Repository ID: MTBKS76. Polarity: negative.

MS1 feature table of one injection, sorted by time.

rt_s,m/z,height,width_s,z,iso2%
770,513.094,2.2e3,14,-,-
770,642.236,1.9e3,14,-,-
770,535.076,1.5e3,11,-,-
770,515.091,1.4e3,17,-,-
773,429.100,1.1e3,14,-,-
773,1265.988,1.0e3,486,-,-
788,432.064,1.8e3,240,-,-
788,403.162,1.7e3,87,-,-
788,351.130,1.4e3,23,-,-
793,611.184,2.9e3,12,-,-
796,174.956,1.5e3,102,-,-
808,533.152,3.2e3,11,-,-
813,174.052,1.5e3,199,-,-
816,261.008,2.6e3,15,-,-
819,293.124,1.3e3,21,-,-
823,375.094,2.4e3,15,-,-
823,329.088,2.1e3,12,-,-
825,359.099,2.4e3,14,-,-
831,160.957,3.9e3,114,-,-
831,611.228,1.2e3,11,-,-
834,597.292,7.8e3,16,1,-
834,749.274,3.6e3,13,1,61
834,264.652,3.2e3,13,-,-
834,565.280,3.1e3,13,1,-
834,551.286,2.3e3,13,-,-
834,665.279,2.0e3,10,-,-
834,643.297,1.7e3,10,-,-
834,878.414,1.6e3,10,1,-
834,176.436,1.4e3,10,-,-
834,771.256,1.3e3,10,-,-
834,609.231,1.2e3,10,-,-
836,249.125,6.2e3,13,-,-
836,836.284,1.8e3,13,-,-
850,697.173,4.2e3,11,1,-
850,281.124,1.2e3,26,-,-
850,337.114,1.0e3,17,-,-
853,291.135,1.5e3,79,-,-
858,471.173,4.1e3,17,1,-
861,307.177,1.3e3,11,-,-
861,839.161,1.1e3,11,-,-
873,535.168,1.3e3,14,-,-
873,310.931,1.2e3,422,-,-
878,1028.349,2.8e3,11,-,-
878,982.345,2.0e3,17,1,-
878,1136.666,1.4e3,491,-,-
878,836.285,1.0e3,11,-,-
881,403.162,1.2e4,14,1,-
881,790.280,2.9e3,14,1,-
881,471.149,1.9e3,14,-,-
881,221.963,1.3e3,323,-,-
887,351.130,3.8e3,15,-,-
895,160.957,4.1e3,37,1,-
898,476.099,1.1e3,11,-,-
901,387.001,1.2e3,63,-,-
904,820.290,5.2e3,14,1,-
907,866.299,2.0e3,14,-,-
907,307.104,1.1e3,17,-,-
909,263.114,1.7e3,17,-,-
909,375.091,9.9e2,14,-,-
912,443.193,1.1e4,70,1,-
912,365.019,4.2e3,69,-,-
915,501.132,2.7e3,15,-,-
915,275.079,2.1e3,15,-,-
915,503.142,1.3e3,12,-,-
918,342.088,4.4e3,15,-,-
918,341.088,1.9e3,73,-,-
918,511.181,1.8e3,70,-,-
921,321.146,1.4e3,75,-,-
921,271.070,1.0e3,61,-,-
925,491.141,1.3e3,89,-,-
930,450.199,3.0e3,17,-,-
930,804.295,1.2e3,11,-,-
930,413.167,1.2e3,17,-,-
933,866.296,1.2e4,11,1,11
933,820.290,7.7e3,11,1,-
933,162.954,3.3e3,473,-,-
933,242.944,1.9e3,259,-,-
933,888.279,1.7e3,11,-,-
933,934.284,1.2e3,11,-,-
936,395.193,4.1e3,17,1,-
936,281.124,2.1e3,17,-,-
939,512.099,2.4e3,12,1,-
944,291.135,1.2e4,18,1,-
944,359.123,2.1e3,15,-,-
944,313.117,1.6e3,15,-,-
944,511.106,1.1e3,12,-,-
948,371.099,1.7e3,78,-,-
948,323.135,1.4e3,32,-,-
948,640.247,1.2e3,15,-,-
951,399.100,2.5e3,15,-,-
954,345.120,1.1e3,18,-,-
956,543.194,2.1e3,18,-,-
959,471.173,2.3e3,32,-,-
962,850.301,5.3e3,11,1,-
962,896.307,2.5e3,11,1,-
962,451.183,1.6e3,17,-,-
962,403.162,1.2e3,20,-,-
962,918.291,1.1e3,11,-,-
965,804.296,4.4e3,11,1,-
965,529.157,2.7e3,14,-,-
965,339.130,1.1e3,17,-,-
968,405.177,1.0e3,23,-,-
973,820.291,2.4e3,17,1,-
973,373.115,1.8e3,20,-,-
973,487.147,1.1e3,17,-,-
976,365.019,9.1e3,17,1,-
976,387.001,2.4e3,17,-,-
979,316.948,1.4e3,570,-,-
982,569.077,1.7e3,495,-,-
982,527.236,1.4e3,14,-,-
982,595.262,1.0e3,14,-,-
985,491.142,7.1e3,14,1,-
985,160.957,4.2e3,51,-,-
985,411.128,3.7e3,11,-,-
985,559.129,1.2e3,11,-,-
988,403.162,3.8e3,17,1,-
988,405.050,1.2e3,83,-,-
991,337.114,2.7e3,17,-,-
991,710.265,1.2e3,277,-,-
1004,511.181,1.5e4,14,1,-
1004,663.164,6.3e3,17,1,60
1004,221.597,4.2e3,14,-,-
1004,579.169,3.2e3,14,-,-
1004,685.146,3.2e3,14,1,54
1004,792.306,2.5e3,14,1,-
1004,573.152,2.3e3,14,-,-
1004,479.170,2.1e3,14,-,-
1004,147.732,2.0e3,14,-,-
1004,465.175,1.3e3,11,-,-
1004,527.155,1.2e3,11,-,-
1004,501.152,1.1e3,11,-,-
1010,341.088,1.0e4,15,1,-
1010,343.104,2.8e3,63,-,-
1010,658.158,2.2e3,15,-,-
1010,1145.623,1.2e3,20,-,-
1010,455.082,1.0e3,17,-,-
1010,409.076,1.0e3,11,-,-
1010,561.059,1.0e3,11,-,-
1019,271.070,1.3e4,20,1,-
1019,339.058,3.8e3,23,-,-
1019,817.483,2.3e3,17,1,-
1019,574.176,2.3e3,17,-,-
1019,387.130,1.6e3,15,-,-
1019,407.046,1.4e3,20,-,-
1019,1303.780,1.1e3,15,1,-
1019,527.236,1.0e3,17,-,-
1022,203.083,8.6e3,20,1,-
1022,249.088,8.0e3,17,1,-
1022,407.173,6.2e3,15,1,-
1022,445.035,4.5e3,20,1,65
1022,477.163,4.3e3,15,1,-
1022,333.041,4.0e3,20,-,-
1022,552.194,3.9e3,20,1,-
1022,429.155,3.9e3,15,1,22
1022,423.053,3.8e3,20,1,70
1022,1033.417,2.2e3,20,1,-
1022,401.029,1.8e3,20,-,-
1022,513.023,1.4e3,23,-,-
1022,299.071,1.4e3,18,-,-
1022,497.143,1.3e3,15,-,-
1022,287.044,1.2e3,20,-,-
1022,515.020,1.2e3,17,-,-
1022,507.006,1.1e3,17,-,-
1022,345.120,1.1e3,15,-,-
1022,545.151,1.0e3,12,-,-
1024,270.045,2.1e3,18,-,-
1024,471.173,1.8e3,23,-,-
1024,487.147,1.3e3,18,-,-
1027,321.146,1.1e4,18,1,-
1027,343.128,1.3e3,14,-,-
1027,389.134,1.0e3,14,-,-
1030,371.099,1.5e4,26,1,-
1030,323.135,8.6e3,17,1,-
1030,439.087,1.6e3,15,-,-
1030,790.281,1.3e3,12,-,-
1030,329.088,1.2e3,20,-,-
1030,401.146,1.1e3,12,-,-
1033,391.123,1.3e3,15,-,-
1033,248.961,1.2e3,508,-,-
1036,160.957,3.8e3,35,-,-
1042,174.956,1.5e3,184,-,-
1045,307.140,4.0e3,17,-,-
1048,395.193,8.0e3,17,1,-
1048,327.109,4.3e3,14,1,-
1048,373.115,3.6e3,17,-,-
1048,349.187,2.0e3,17,-,-
1048,395.097,1.9e3,14,-,-
1048,463.181,1.6e3,17,-,-
1048,547.079,1.2e3,14,-,-
1051,405.177,3.2e3,17,-,-
1051,885.195,1.8e3,61,-,-
1051,569.158,1.1e3,35,-,-
1051,773.208,1.0e3,63,-,-
1053,903.245,6.7e3,12,1,-
1053,949.250,4.0e3,12,-,-
1056,219.966,2.2e3,155,-,-
1056,401.110,1.8e3,63,-,-
1065,405.050,4.2e3,14,-,-
1065,556.089,1.8e3,14,-,-
1068,160.957,4.3e3,55,-,-
1068,447.188,1.4e3,14,-,-
1071,293.124,1.8e3,29,-,-
1071,866.304,1.0e3,305,-,-
1073,425.167,3.5e3,14,-,-
1073,545.064,3.3e3,90,1,60
1073,567.045,1.8e3,61,1,64
1073,593.246,1.2e3,14,-,-
1076,325.093,1.4e4,87,1,-
1076,393.081,6.5e3,64,1,-
1076,674.205,2.5e3,87,1,-
1076,355.104,1.0e3,61,-,-
1079,817.207,1.0e4,66,1,13
1079,461.069,1.4e3,70,-,-
1079,361.070,1.1e3,55,-,-
1079,807.178,1.1e3,55,-,-
1082,771.201,8.9e3,66,1,-
1085,433.136,3.2e3,18,-,-
1085,477.163,1.4e3,18,-,-
1094,585.345,1.7e3,347,-,-
1094,351.130,1.4e3,78,-,-
1094,1145.622,1.1e3,23,-,-
1097,820.291,6.0e3,15,1,-
1097,411.092,3.8e3,15,-,-
1097,345.120,2.4e3,21,-,-
1097,563.074,1.7e3,21,-,-
1097,692.215,1.4e3,18,-,-
1097,565.071,1.3e3,15,-,-
1097,585.056,1.0e3,15,-,-
1097,479.079,1.0e3,18,-,-
1099,447.152,2.4e3,46,1,-
1102,369.120,1.3e3,54,-,-
1105,309.146,5.5e3,17,1,-
1105,263.140,5.0e3,15,-,-
1105,483.111,2.7e3,17,1,73
1105,425.167,1.6e3,20,-,-
1105,612.252,1.6e3,15,-,-
1108,380.129,3.2e3,907,-,-
1108,593.247,1.0e3,15,-,-
1111,489.162,1.8e3,14,-,-
1114,160.957,3.6e3,8,-,-
1114,609.205,9.9e2,19,-,-
1120,293.124,2.9e3,19,-,-
1122,160.957,4.8e3,282,-,-
1122,191.056,3.8e3,29,-,-
1122,1041.645,2.3e3,445,-,-
1125,341.088,2.1e3,21,-,-
1125,1320.661,1.3e3,34,-,-
1125,795.372,1.1e3,98,-,-
1125,573.351,1.0e3,792,2,-
1127,395.193,1.4e4,18,1,-
1127,463.180,2.2e3,18,-,-
1127,569.157,1.9e3,13,-,-
1127,174.956,1.4e3,277,-,-
1127,571.154,1.3e3,16,-,-
1127,698.297,1.1e3,16,-,-
1130,455.098,2.8e3,13,-,-
1135,885.195,1.0e4,13,1,16
1135,807.178,4.3e3,13,1,24
1135,991.172,4.1e3,13,1,72
1135,836.361,1.1e3,31,-,-
1138,887.249,4.6e3,10,1,-
1138,839.189,3.4e3,10,-,-
1138,933.255,2.9e3,10,-,-
1138,385.602,2.3e3,10,-,-
1138,953.184,1.3e3,10,-,-
1140,401.110,1.1e4,15,1,-
1140,355.104,6.3e3,13,1,-
1140,357.119,2.9e3,15,-,-
1140,403.125,2.9e3,15,-,-
1140,222.956,2.7e3,629,-,-
1140,423.092,1.8e3,13,-,-
1140,575.074,1.6e3,13,-,-
1140,425.107,1.2e3,13,-,-
1143,469.097,1.7e3,10,-,-
1143,577.072,1.0e3,18,-,-
1145,376.074,1.3e3,86,-,-
1148,289.166,1.6e3,19,-,-
1148,625.143,1.1e3,10,-,-
1148,437.041,9.9e2,44,-,-
1150,529.157,1.5e3,9,-,-
1153,612.224,1.9e3,21,-,-
1153,637.031,1.1e3,18,-,-
1155,573.058,5.8e3,73,1,62
1155,707.185,4.1e3,49,-,-
1155,176.544,3.3e3,37,-,-
1155,407.018,2.1e3,16,-,-
1155,196.541,2.0e3,16,-,-
1155,706.230,1.7e3,16,1,-
1155,117.697,1.6e3,24,-,-
1155,617.210,1.4e3,16,-,-
1155,629.016,1.3e3,23,-,-
1157,309.119,1.1e4,21,1,-
1157,701.172,9.4e3,16,-,-
1157,567.045,9.2e3,18,1,58
1157,461.069,8.0e3,18,1,-
1157,361.070,7.6e3,18,-,-
1157,455.052,7.2e3,16,1,-
1157,702.199,5.6e3,78,1,-
1157,589.215,5.2e3,13,-,-
1157,162.547,5.0e3,16,-,-
1157,696.187,4.4e3,16,-,-
1157,185.550,4.3e3,16,-,-
1157,399.094,3.6e3,65,-,-
1157,383.052,3.4e3,18,1,33
1157,163.040,3.2e3,16,-,-
1157,347.075,3.1e3,16,-,-
1157,523.039,3.0e3,18,-,-
1157,741.164,2.7e3,13,-,-
1157,409.055,2.7e3,18,-,-
1157,377.107,2.6e3,18,-,-
1157,363.067,2.5e3,13,-,-
1157,108.365,2.4e3,13,-,-
1157,483.084,2.2e3,21,-,-
1157,687.172,2.2e3,11,-,-
1157,529.056,2.1e3,18,-,-
1157,405.020,2.0e3,13,-,-
1157,699.214,2.0e3,13,-,-
1157,549.057,2.0e3,18,-,-
1157,439.087,1.9e3,23,-,-
1157,485.081,1.9e3,23,-,-
1157,123.700,1.9e3,16,-,-
1157,409.046,1.6e3,13,-,-
1157,735.147,1.5e3,11,-,-
1157,325.598,1.4e3,11,-,-
1157,893.148,1.4e3,9,-,-
1157,477.042,1.3e3,13,-,-
1157,871.166,1.3e3,11,-,-
1157,571.039,1.2e3,18,-,-
1157,689.152,1.2e3,9,-,-
1157,591.027,1.2e3,16,-,-
1159,351.130,1.4e4,18,1,-
1159,677.231,3.4e3,13,1,-
1159,939.493,2.7e3,18,1,-
1159,635.033,2.3e3,18,-,-
1159,1155.426,2.1e3,16,1,-
1159,433.172,1.4e3,23,-,-
1159,705.226,1.3e3,16,-,-
1159,764.173,1.1e3,18,-,-
1161,375.070,7.5e3,78,-,-
1161,191.056,6.3e3,55,-,-
1161,419.118,1.7e3,20,-,-
1161,695.221,1.7e3,9,-,-
1161,411.047,1.6e3,70,-,-
1161,708.188,1.5e3,44,-,-
1161,967.489,1.1e3,78,-,-
1161,713.268,1.0e3,11,-,-
1163,727.248,1.2e3,11,-,-
1166,369.120,7.9e3,14,1,-
1166,415.125,4.2e3,16,1,-
1166,489.063,3.1e3,76,1,-
1166,437.107,2.9e3,19,-,-
1166,589.090,1.4e3,17,-,-
1166,729.166,1.3e3,54,-,-
1166,437.049,1.0e3,68,-,-
1168,421.076,1.3e4,83,1,-
1168,341.088,9.7e3,15,1,-
1168,483.047,2.4e3,76,-,-
1168,595.168,2.3e3,15,-,-
1168,409.076,1.7e3,10,-,-
1168,215.140,1.6e3,17,-,-
1168,117.697,1.4e3,27,-,-
1168,551.034,1.4e3,42,-,-
1168,389.065,1.3e3,65,-,-
1168,695.185,1.0e3,10,-,-
1171,387.167,1.0e4,17,1,-
1171,724.181,2.5e3,78,1,-
1171,623.113,2.2e3,18,-,-
1171,755.243,1.9e3,18,-,-
1171,455.154,1.5e3,17,-,-
1171,437.122,1.3e3,15,-,-
1171,448.117,1.0e3,75,-,-
1173,365.182,5.6e3,16,-,-
1173,515.139,5.0e3,15,-,-
1173,595.040,4.2e3,81,1,-
1173,401.146,3.8e3,18,1,-
1173,621.117,3.8e3,13,-,-
1173,750.257,1.6e3,13,-,-
1173,583.127,1.4e3,13,-,-
1173,363.143,1.3e3,10,-,-
1173,577.110,1.1e3,10,-,-
1173,689.104,9.9e2,10,-,-
1176,443.058,1.3e3,62,-,-
1179,437.042,1.0e3,27,-,-
1181,597.037,2.4e3,81,-,-
1181,567.194,1.9e3,63,-,-
1181,321.146,1.5e3,13,-,-
1200,438.135,1.9e3,14,-,-
1200,361.151,1.5e3,17,-,-
1203,463.147,2.1e3,17,-,-
1203,729.260,1.6e3,11,-,-
1206,801.212,2.1e3,55,-,-
1206,287.953,1.5e3,201,-,-
1206,542.189,1.3e3,14,-,-
1209,350.918,2.5e3,510,-,-
1209,623.185,2.1e3,57,-,-
1214,755.206,5.2e3,49,1,-
1214,416.908,1.7e3,60,-,-
1214,546.049,1.2e3,48,-,-
1217,435.188,3.0e3,17,-,-
1217,1319.656,1.4e3,50,-,-
